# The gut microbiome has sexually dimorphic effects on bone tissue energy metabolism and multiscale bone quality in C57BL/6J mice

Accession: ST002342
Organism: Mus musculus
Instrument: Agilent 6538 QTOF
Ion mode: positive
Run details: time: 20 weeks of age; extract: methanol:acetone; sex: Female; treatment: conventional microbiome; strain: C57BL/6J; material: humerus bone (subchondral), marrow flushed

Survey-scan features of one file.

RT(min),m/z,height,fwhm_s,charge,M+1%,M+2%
3.86,636.409,1.1e4,12,1,36,-
3.86,680.406,6.4e3,15,2,70,-
3.88,106.108,8.2e3,20,-,-,-
3.88,610.352,7.9e3,12,2,63,-
3.91,112.895,2.7e4,18,-,-,-
3.91,608.377,1.1e4,11,-,-,-
3.91,208.152,8.5e3,34,-,-,-
3.93,122.141,1.4e4,120,-,-,-
3.93,106.948,8.2e3,50,-,-,-
3.95,120.097,2.3e4,16,-,-,-
3.95,248.866,7.1e3,16,-,-,-
3.97,122.095,3.7e5,125,-,-,-
3.97,114.891,1.3e4,18,-,-,-
4.00,102.127,2.6e5,121,1,8,-
4.00,618.343,1.6e4,15,2,58,-
4.00,167.152,1.3e4,50,-,-,-
4.02,136.110,8.0e4,127,-,-,-
4.02,122.923,1.9e4,16,-,-,-
4.02,626.324,1.3e4,14,2,81,-
4.02,121.086,1.1e4,112,-,-,-
4.02,624.341,9.8e3,12,1,43,-
4.02,616.355,9.8e3,14,2,80,-
4.04,258.896,1.3e4,18,-,-,-
4.04,702.417,7.7e3,12,2,78,-
4.06,104.147,1.3e5,50,-,-,-
4.06,104.165,8.7e4,46,-,-,-
4.06,112.046,3.4e4,20,-,-,-
4.06,104.175,3.4e4,42,-,-,-
4.06,266.068,2.1e4,60,-,-,-
4.06,282.043,1.6e4,22,-,-,-
4.06,321.928,9.9e3,11,-,-,-
4.06,694.430,9.0e3,14,-,-,-
4.06,305.957,7.1e3,16,-,-,-
4.09,250.196,1.8e5,7,1,13,-
4.09,206.170,1.4e5,7,1,9,-
4.09,100.109,1.2e5,50,1,7,-
4.09,272.178,1.4e4,7,-,-,-
4.09,162.109,1.1e4,11,-,-,-
4.09,327.984,7.7e3,12,-,-,-
4.09,312.009,7.6e3,15,-,-,-
4.09,107.070,6.8e3,104,-,-,-
4.11,132.075,1.5e5,7,-,-,-
4.11,294.221,9.7e4,7,1,15,-
4.11,192.010,5.4e4,8,-,-,-
4.11,192.121,4.2e4,8,-,-,-
4.11,222.164,4.0e4,5,-,-,-
4.11,316.206,3.9e4,5,-,-,-
4.11,136.045,2.4e4,7,-,-,-
4.11,244.148,1.6e4,8,-,-,-
4.11,154.056,1.4e4,5,-,-,-
4.11,232.149,1.1e4,8,-,-,-
4.11,139.121,1.1e4,37,-,-,-
4.11,312.033,8.1e3,10,-,-,-
4.11,134.016,5.8e3,27,-,-,-
4.13,288.174,1.3e5,7,1,11,-
4.13,266.193,9.0e4,7,-,-,-
4.13,673.330,7.5e4,10,1,30,15
4.13,132.099,4.7e4,10,-,-,-
4.13,176.035,4.7e4,10,-,-,-
4.13,304.147,3.9e4,7,-,-,-
4.13,176.062,3.8e4,10,-,-,-
4.13,338.247,3.1e4,5,-,-,-
4.13,192.034,2.8e4,8,-,-,-
4.13,201.928,1.9e4,27,-,-,-
4.13,160.127,1.5e4,11,-,-,-
4.13,207.982,1.4e4,10,-,-,-
4.13,680.433,1.2e4,10,-,-,-
4.13,267.193,1.1e4,5,-,-,-
4.13,658.362,1.0e4,11,-,-,-
4.13,328.009,1.0e4,10,-,-,-
4.16,332.198,1.7e5,10,1,15,-
4.16,310.218,7.1e4,11,1,15,-
4.16,348.176,5.1e4,10,1,21,-
4.16,188.065,2.0e4,10,-,-,-
4.16,304.165,2.0e4,7,-,-,-
4.16,176.159,1.4e4,8,-,-,-
4.16,511.209,8.3e3,8,-,-,-
4.18,648.343,1.2e4,12,2,65,-
4.18,146.077,6.2e3,10,-,-,-
4.20,205.153,3.7e4,11,1,10,-
4.20,392.199,3.3e4,15,-,-,-
4.20,640.354,1.3e4,12,2,63,-
4.20,632.370,7.1e3,8,-,-,-
4.20,637.875,6.2e3,8,-,-,-
4.22,354.244,2.6e4,18,1,19,-
4.22,646.352,6.6e3,10,2,67,-
4.22,495.231,6.5e3,14,-,-,-
4.25,638.367,1.2e4,5,2,50,-
4.25,453.164,1.1e4,37,-,-,-
4.25,242.012,7.2e3,18,-,-,-
4.27,436.224,1.2e4,18,-,-,-
4.27,162.047,8.6e3,14,-,-,-
4.27,716.441,8.5e3,12,2,71,-
4.27,226.022,7.8e3,15,-,-,-
4.27,724.431,6.9e3,10,1,52,-
4.29,376.228,2.5e4,11,1,23,-
4.29,226.043,1.7e4,29,-,-,-
4.31,670.356,6.3e3,5,2,69,-
4.36,120.078,1.3e5,18,-,-,-
4.36,717.363,3.8e4,11,1,39,18
